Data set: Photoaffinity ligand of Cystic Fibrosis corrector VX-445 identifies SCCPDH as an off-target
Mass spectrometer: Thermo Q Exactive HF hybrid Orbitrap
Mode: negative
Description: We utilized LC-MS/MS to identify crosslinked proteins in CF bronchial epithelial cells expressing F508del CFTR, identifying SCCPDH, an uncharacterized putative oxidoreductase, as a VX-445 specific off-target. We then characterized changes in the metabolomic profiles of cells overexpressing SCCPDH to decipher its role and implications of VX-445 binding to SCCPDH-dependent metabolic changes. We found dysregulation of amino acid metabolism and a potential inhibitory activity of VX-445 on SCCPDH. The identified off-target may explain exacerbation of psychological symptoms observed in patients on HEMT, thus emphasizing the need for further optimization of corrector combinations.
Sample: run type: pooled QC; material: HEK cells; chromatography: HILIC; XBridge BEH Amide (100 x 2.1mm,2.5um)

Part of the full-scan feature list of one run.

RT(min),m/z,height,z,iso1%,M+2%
1.75,247.1031,5.4e4,-,-,-
1.75,319.0024,4.8e4,-,-,-
1.75,231.0807,4.7e4,-,-,-
1.75,231.0874,4.6e4,-,-,-
1.75,229.0716,3.9e4,-,-,-
1.75,326.9892,3.5e4,-,-,-
1.75,197.0927,3.4e4,-,-,-
1.76,129.0186,1.1e5,-,-,-
1.76,171.0116,1.1e5,-,-,-
1.76,553.2136,9.2e4,1,42,-
1.76,747.5680,7.1e4,-,-,-
1.76,125.0600,4.0e4,-,-,-
1.76,283.0012,4.0e4,-,-,-
1.76,85.0295,3.1e4,-,-,-
1.76,547.0222,3.1e4,-,-,-
1.76,83.0251,1.8e5,-,-,-
1.76,302.9844,1.2e5,1,26,-
1.76,567.0970,4.0e4,1,41,-
1.76,99.0451,3.9e4,-,-,-
1.76,519.0281,3.4e4,-,-,-
1.76,246.0431,3.3e4,-,-,-
1.77,490.1884,2.4e5,-,-,-
1.77,503.1948,8.0e4,1,36,-
1.77,146.0573,6.9e4,-,-,-
1.77,211.1056,4.6e4,-,-,-
1.77,232.9314,4.2e4,-,-,-
1.77,246.0824,3.7e4,-,-,-
1.77,759.2787,3.3e4,1,38,-
1.77,283.0672,3.3e4,-,-,-
1.77,365.0057,3.2e4,-,-,-
1.77,187.9414,9.8e4,-,-,-
1.77,202.0874,7.3e4,-,-,-
1.77,124.9907,4.4e4,-,-,-
1.77,267.0104,4.3e4,-,-,-
1.77,419.0324,3.6e4,-,-,-
1.77,252.9942,3.3e4,-,-,-
1.78,115.0029,1.2e5,-,-,-
1.78,513.1765,1.0e5,1,37,-
1.78,285.0008,6.1e4,-,-,-
1.78,356.9726,4.5e4,-,-,-
